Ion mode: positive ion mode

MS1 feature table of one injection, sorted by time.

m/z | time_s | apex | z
356.377 | 851 | 5.7e1 | -
421.342 | 851 | 4.1e1 | -
488.398 | 852 | 3.7e1 | -
474.397 | 852 | 3.3e1 | -
454.362 | 852 | 5.2e1 | -
615.466 | 853 | 5.3e1 | -
102.126 | 853 | 3.7e1 | -
424.372 | 853 | 7.5e1 | 1
448.374 | 853 | 4.5e1 | -
366.314 | 853 | 4.1e1 | -
380.323 | 853 | 3.4e1 | -
482.396 | 854 | 1.1e2 | -
450.395 | 854 | 7.8e1 | -
439.390 | 854 | 4.5e1 | -
165.986 | 854 | 3.4e1 | -
661.201 | 854 | 7.9e1 | -
422.357 | 854 | 5.6e1 | -
462.392 | 854 | 5.2e1 | -
115.965 | 855 | 4.8e1 | -
662.215 | 855 | 4.5e1 | -
628.493 | 855 | 4.2e1 | -
284.911 | 855 | 3.4e1 | -
421.339 | 855 | 3.4e1 | -
488.404 | 855 | 3.4e1 | -
438.382 | 855 | 1.1e2 | -
452.395 | 855 | 1.1e2 | -
408.352 | 855 | 6.5e1 | -
426.400 | 855 | 4.9e1 | -
158.965 | 855 | 3.5e1 | -
526.415 | 856 | 1.3e2 | -
790.558 | 856 | 4.7e1 | -
480.439 | 856 | 4.7e1 | -
494.450 | 856 | 4.2e1 | -
678.235 | 856 | 4.2e1 | -
439.379 | 856 | 4.4e1 | -
144.983 | 856 | 4.1e1 | -
335.271 | 857 | 4.0e1 | -
426.394 | 857 | 5.5e1 | -
659.493 | 857 | 4.9e1 | -
377.313 | 857 | 4.1e1 | -
412.377 | 857 | 4.0e1 | -
508.466 | 857 | 3.6e1 | -
366.311 | 858 | 4.1e1 | -
672.499 | 858 | 3.6e1 | -
504.434 | 858 | 3.7e1 | -
492.434 | 859 | 4.2e1 | -
394.331 | 859 | 3.4e1 | -
440.379 | 859 | 1.1e2 | -
479.419 | 859 | 3.4e1 | -
746.542 | 860 | 6.0e1 | -
423.333 | 860 | 4.0e1 | -
506.447 | 860 | 3.3e1 | -
527.424 | 861 | 4.3e1 | -
628.477 | 861 | 4.0e1 | -
453.399 | 861 | 5.4e1 | -
427.387 | 861 | 3.4e1 | -
408.353 | 862 | 7.3e1 | -
572.429 | 862 | 6.0e1 | -
439.388 | 862 | 4.8e1 | -
529.404 | 862 | 3.3e1 | -
526.420 | 863 | 1.2e2 | -
487.350 | 863 | 4.6e1 | -
672.511 | 863 | 4.5e1 | -
284.904 | 864 | 4.9e1 | -
144.986 | 864 | 4.1e1 | -
474.392 | 864 | 4.1e1 | -
142.991 | 864 | 3.6e1 | -
548.497 | 864 | 3.5e1 | -
498.382 | 864 | 4.9e1 | -
527.414 | 864 | 4.6e1 | -
448.380 | 864 | 4.5e1 | -
502.427 | 864 | 3.6e1 | -
661.197 | 864 | 3.4e1 | -
488.400 | 865 | 5.1e1 | -
655.248 | 865 | 5.0e1 | -
616.454 | 865 | 3.7e1 | -
482.402 | 866 | 1.1e2 | -
424.365 | 866 | 7.4e1 | -
746.530 | 866 | 5.8e1 | -
518.458 | 867 | 3.9e1 | -
529.401 | 867 | 3.4e1 | -
410.344 | 867 | 7.0e1 | -
592.554 | 867 | 3.6e1 | -
526.413 | 868 | 1.2e2 | -
492.443 | 868 | 6.0e1 | -
428.407 | 868 | 4.6e1 | -
534.473 | 868 | 4.5e1 | -
442.423 | 868 | 3.8e1 | -
510.473 | 868 | 3.8e1 | -
550.513 | 868 | 3.7e1 | -
586.452 | 869 | 3.9e1 | -
516.443 | 869 | 3.8e1 | -
410.351 | 869 | 6.6e1 | -
455.430 | 869 | 3.6e1 | -
141.983 | 870 | 8.0e1 | -
243.883 | 870 | 5.8e1 | -
508.474 | 870 | 5.0e1 | -
396.331 | 870 | 4.6e1 | -
377.314 | 870 | 3.5e1 | -
450.400 | 870 | 7.3e1 | -
465.394 | 870 | 6.8e1 | -
426.398 | 870 | 5.8e1 | -
448.374 | 870 | 4.0e1 | -
423.338 | 870 | 3.8e1 | -
564.524 | 871 | 4.5e1 | -
556.430 | 871 | 4.5e1 | -
524.489 | 871 | 4.2e1 | -
412.381 | 871 | 3.8e1 | -
438.388 | 871 | 1.2e2 | 1
484.378 | 871 | 9.0e1 | -
436.378 | 871 | 6.6e1 | -
379.297 | 871 | 3.5e1 | -
655.257 | 872 | 5.1e1 | -
592.567 | 872 | 4.5e1 | -
474.394 | 872 | 4.3e1 | -
477.415 | 872 | 3.8e1 | -
284.909 | 872 | 5.2e1 | -
142.990 | 872 | 4.7e1 | -
522.482 | 872 | 4.5e1 | -
441.415 | 872 | 4.2e1 | -
527.417 | 872 | 4.0e1 | -
380.320 | 872 | 3.9e1 | 1
658.491 | 873 | 8.3e1 | -
518.446 | 873 | 5.0e1 | -
546.475 | 873 | 3.6e1 | -
456.440 | 873 | 4.9e1 | -
552.530 | 873 | 4.2e1 | -
528.401 | 874 | 8.4e1 | 1
335.271 | 874 | 4.4e1 | -
672.500 | 874 | 3.8e1 | -
401.281 | 874 | 3.6e1 | -
526.418 | 874 | 1.1e2 | -
482.392 | 874 | 7.7e1 | -
488.404 | 874 | 5.0e1 | -
256.257 | 875 | 7.3e1 | -
616.455 | 875 | 4.0e1 | -
572.420 | 875 | 5.7e1 | -
423.346 | 875 | 4.6e1 | -
284.904 | 875 | 4.6e1 | -
495.460 | 875 | 4.2e1 | -
158.962 | 875 | 3.9e1 | -
466.422 | 876 | 1.2e2 | -
223.985 | 876 | 8.5e1 | -
512.404 | 876 | 6.7e1 | -
528.413 | 876 | 9.5e1 | -
485.369 | 876 | 3.6e1 | -
480.443 | 877 | 9.9e1 | -
453.410 | 877 | 5.9e1 | -
746.539 | 877 | 4.8e1 | 1
514.427 | 877 | 3.7e1 | -
560.502 | 877 | 3.4e1 | -
570.441 | 877 | 9.8e1 | -
476.411 | 877 | 9.2e1 | -
451.393 | 877 | 4.5e1 | -
469.448 | 877 | 4.3e1 | -
606.573 | 877 | 4.3e1 | -
464.415 | 878 | 1.1e2 | -
410.345 | 878 | 8.8e1 | -
256.263 | 878 | 7.0e1 | -
542.422 | 878 | 6.9e1 | -
421.344 | 878 | 4.2e1 | -
554.544 | 878 | 3.8e1 | -
483.458 | 878 | 3.7e1 | -
149.953 | 878 | 3.4e1 | -
243.885 | 879 | 7.6e1 | -
396.331 | 879 | 6.1e1 | -
510.485 | 879 | 5.0e1 | -
516.443 | 879 | 4.9e1 | -
637.280 | 879 | 7.2e1 | 1
488.401 | 879 | 6.4e1 | -
456.443 | 879 | 5.6e1 | 1
530.458 | 879 | 4.5e1 | -
379.303 | 879 | 4.1e1 | -
588.512 | 879 | 3.5e1 | -
438.385 | 880 | 1.2e2 | -
456.437 | 880 | 4.9e1 | -
578.546 | 880 | 4.8e1 | -
571.454 | 880 | 4.8e1 | -
503.430 | 880 | 3.7e1 | -
520.463 | 880 | 6.3e1 | -
544.467 | 880 | 4.4e1 | -
553.424 | 880 | 4.4e1 | -
529.412 | 880 | 4.0e1 | -
527.416 | 880 | 4.0e1 | -
450.395 | 881 | 8.7e1 | -
445.308 | 881 | 4.1e1 | -
592.565 | 881 | 3.5e1 | -
509.476 | 881 | 3.4e1 | -
490.424 | 881 | 1.1e2 | -
570.450 | 881 | 1.1e2 | -
440.413 | 881 | 9.0e1 | -
141.985 | 881 | 7.3e1 | -
556.433 | 881 | 5.6e1 | 1
552.522 | 881 | 4.9e1 | -
746.541 | 881 | 4.9e1 | -
546.473 | 881 | 4.7e1 | -
428.405 | 881 | 4.6e1 | -
145.954 | 881 | 4.0e1 | -
149.024 | 881 | 4.0e1 | -
241.879 | 881 | 3.7e1 | -
425.366 | 881 | 3.7e1 | -
479.430 | 882 | 6.3e1 | -
485.364 | 882 | 4.3e1 | -
504.440 | 882 | 8.6e1 | -
572.441 | 882 | 7.0e1 | -
443.326 | 882 | 4.7e1 | 1
460.376 | 882 | 3.6e1 | -
256.259 | 883 | 8.1e1 | -
366.315 | 883 | 5.5e1 | -
536.501 | 883 | 5.1e1 | -
144.982 | 883 | 4.4e1 | -
379.298 | 883 | 4.4e1 | -
495.451 | 883 | 4.1e1 | -
441.414 | 883 | 4.0e1 | -
115.964 | 883 | 3.5e1 | -
427.396 | 883 | 3.4e1 | -
636.614 | 883 | 3.4e1 | -
556.445 | 883 | 6.6e1 | -
453.410 | 883 | 5.9e1 | -
469.438 | 883 | 5.6e1 | -
503.412 | 883 | 3.9e1 | -
470.450 | 884 | 5.2e1 | -
562.506 | 884 | 4.6e1 | -
513.414 | 884 | 3.8e1 | -
394.336 | 884 | 5.1e1 | -
519.462 | 884 | 4.1e1 | -
790.544 | 884 | 3.4e1 | -
492.439 | 885 | 1.3e2 | -
540.435 | 885 | 6.4e1 | -
534.479 | 885 | 5.9e1 | -
477.405 | 885 | 5.3e1 | -
528.413 | 886 | 1.0e2 | -
462.399 | 886 | 5.9e1 | -
594.568 | 886 | 5.1e1 | -
608.577 | 886 | 3.8e1 | -
484.475 | 886 | 3.8e1 | -
517.445 | 886 | 3.7e1 | -
535.480 | 886 | 3.7e1 | -
481.443 | 886 | 6.8e1 | -
456.445 | 886 | 6.7e1 | -
498.387 | 886 | 6.6e1 | -
479.423 | 886 | 6.4e1 | -
548.496 | 886 | 6.4e1 | -
535.490 | 886 | 4.0e1 | -
450.392 | 887 | 8.7e1 | -
141.982 | 887 | 8.1e1 | -
495.460 | 887 | 5.9e1 | -
566.534 | 887 | 5.7e1 | -
544.467 | 887 | 5.5e1 | 1
558.489 | 887 | 4.3e1 | -
533.473 | 887 | 4.1e1 | -
441.409 | 887 | 3.7e1 | -
396.334 | 887 | 5.3e1 | -
716.512 | 887 | 3.5e1 | -
423.339 | 888 | 6.0e1 | -
426.394 | 888 | 5.8e1 | -
144.981 | 888 | 4.5e1 | -
464.409 | 888 | 1.2e2 | -
467.417 | 888 | 7.9e1 | -
507.457 | 888 | 6.3e1 | -
428.414 | 888 | 5.4e1 | -
622.597 | 888 | 4.9e1 | -
618.575 | 888 | 4.7e1 | -
449.381 | 888 | 3.8e1 | -
496.467 | 889 | 8.4e1 | -
335.269 | 889 | 4.8e1 | -
421.340 | 889 | 4.8e1 | -
562.506 | 889 | 5.9e1 | -
507.464 | 889 | 5.1e1 | -
145.955 | 889 | 4.4e1 | -
500.409 | 889 | 4.4e1 | -
554.537 | 889 | 4.3e1 | -
467.426 | 890 | 7.1e1 | -
512.494 | 890 | 5.0e1 | -
517.433 | 890 | 4.5e1 | -
529.419 | 890 | 4.3e1 | -
716.527 | 890 | 4.0e1 | -
414.402 | 890 | 3.8e1 | -
516.440 | 890 | 7.5e1 | -
564.527 | 890 | 7.2e1 | 1
578.545 | 890 | 6.5e1 | 1
606.567 | 890 | 5.5e1 | -
614.473 | 891 | 1.0e2 | -
514.437 | 891 | 6.1e1 | -
646.591 | 891 | 3.6e1 | -
454.422 | 891 | 1.3e2 | -
283.277 | 891 | 1.0e2 | -
484.370 | 891 | 1.0e2 | -
469.444 | 891 | 6.3e1 | -
498.482 | 891 | 5.3e1 | -
746.544 | 891 | 4.7e1 | -
563.509 | 891 | 4.4e1 | -
158.966 | 891 | 3.9e1 | -
659.505 | 891 | 3.9e1 | -
575.512 | 891 | 3.4e1 | -
488.404 | 892 | 7.6e1 | -
556.437 | 892 | 7.6e1 | -
284.908 | 892 | 7.1e1 | -
546.476 | 892 | 7.0e1 | -
442.429 | 892 | 6.0e1 | -
592.557 | 892 | 5.6e1 | -
470.455 | 892 | 7.9e1 | 1
620.587 | 892 | 5.3e1 | -
380.315 | 892 | 4.9e1 | -
457.440 | 892 | 3.4e1 | -
270.277 | 893 | 1.0e2 | -
410.346 | 893 | 9.8e1 | -
584.460 | 893 | 5.8e1 | -
451.388 | 893 | 4.7e1 | -
394.339 | 893 | 4.4e1 | -
428.417 | 893 | 4.3e1 | -
511.486 | 893 | 4.2e1 | -
525.508 | 893 | 3.5e1 | -
498.392 | 893 | 8.7e1 | -
396.329 | 893 | 6.5e1 | -
558.478 | 893 | 5.8e1 | -
615.471 | 893 | 5.1e1 | -
608.594 | 893 | 4.9e1 | -
545.473 | 893 | 3.9e1 | -
596.595 | 893 | 3.7e1 | -
481.445 | 894 | 9.2e1 | -
564.522 | 894 | 8.4e1 | -
571.454 | 894 | 6.0e1 | -
423.333 | 894 | 5.6e1 | -
421.335 | 894 | 4.8e1 | -
145.954 | 894 | 4.6e1 | -
499.386 | 894 | 4.4e1 | -
425.371 | 894 | 4.3e1 | -
639.263 | 894 | 3.9e1 | -
585.478 | 894 | 3.7e1 | -
414.396 | 894 | 3.7e1 | -
490.422 | 895 | 1.2e2 | -
483.445 | 895 | 7.8e1 | -
465.398 | 895 | 7.0e1 | -
477.413 | 895 | 5.3e1 | -
568.452 | 895 | 3.9e1 | -
454.421 | 895 | 1.3e2 | -
440.411 | 895 | 8.8e1 | -
566.537 | 895 | 6.4e1 | -
493.444 | 896 | 8.2e1 | -
538.514 | 896 | 7.4e1 | -
448.378 | 896 | 6.0e1 | -
540.521 | 896 | 5.1e1 | -
435.362 | 896 | 3.3e1 | -
474.391 | 896 | 5.8e1 | -
526.514 | 896 | 5.3e1 | 1
790.564 | 896 | 3.8e1 | -
636.623 | 896 | 3.7e1 | -
614.463 | 897 | 9.8e1 | -
580.559 | 897 | 6.6e1 | -
602.545 | 897 | 5.3e1 | -
450.397 | 897 | 7.9e1 | -
440.344 | 897 | 7.4e1 | -
566.545 | 897 | 7.4e1 | -
467.423 | 897 | 7.0e1 | -
618.563 | 897 | 6.0e1 | -
527.419 | 897 | 5.1e1 | -
428.408 | 897 | 5.0e1 | -
634.604 | 897 | 4.8e1 | -
591.542 | 897 | 3.3e1 | -
479.423 | 898 | 7.6e1 | -
529.422 | 898 | 7.2e1 | -
620.597 | 898 | 5.6e1 | -
648.610 | 898 | 5.0e1 | -
437.371 | 898 | 4.2e1 | -
448.371 | 898 | 5.7e1 | -
425.367 | 898 | 3.6e1 | -
457.447 | 898 | 3.5e1 | -
604.559 | 899 | 6.8e1 | -
588.521 | 899 | 5.4e1 | -
313.896 | 899 | 3.5e1 | -
444.438 | 899 | 3.5e1 | -
469.443 | 899 | 7.7e1 | -
574.509 | 899 | 7.0e1 | -
568.551 | 899 | 5.1e1 | -
616.561 | 899 | 3.8e1 | -
426.392 | 900 | 6.5e1 | -
547.476 | 900 | 5.2e1 | -
568.558 | 900 | 5.1e1 | -
591.533 | 900 | 4.6e1 | -
463.396 | 900 | 4.1e1 | -
515.431 | 900 | 3.9e1 | -
521.467 | 900 | 8.0e1 | -
488.411 | 900 | 6.8e1 | -
539.510 | 900 | 5.0e1 | -
142.993 | 900 | 4.6e1 | -
630.573 | 900 | 4.4e1 | -
446.343 | 900 | 4.0e1 | -
653.235 | 900 | 3.5e1 | -
149.024 | 900 | 3.4e1 | -
584.470 | 901 | 7.2e1 | -
512.402 | 901 | 6.9e1 | -
486.389 | 901 | 4.6e1 | -
601.518 | 901 | 4.3e1 | -
472.467 | 901 | 3.6e1 | -
368.306 | 901 | 3.4e1 | -
437.384 | 901 | 3.4e1 | -
460.372 | 901 | 4.6e1 | -
174.957 | 901 | 4.0e1 | -
438.386 | 902 | 1.1e2 | -
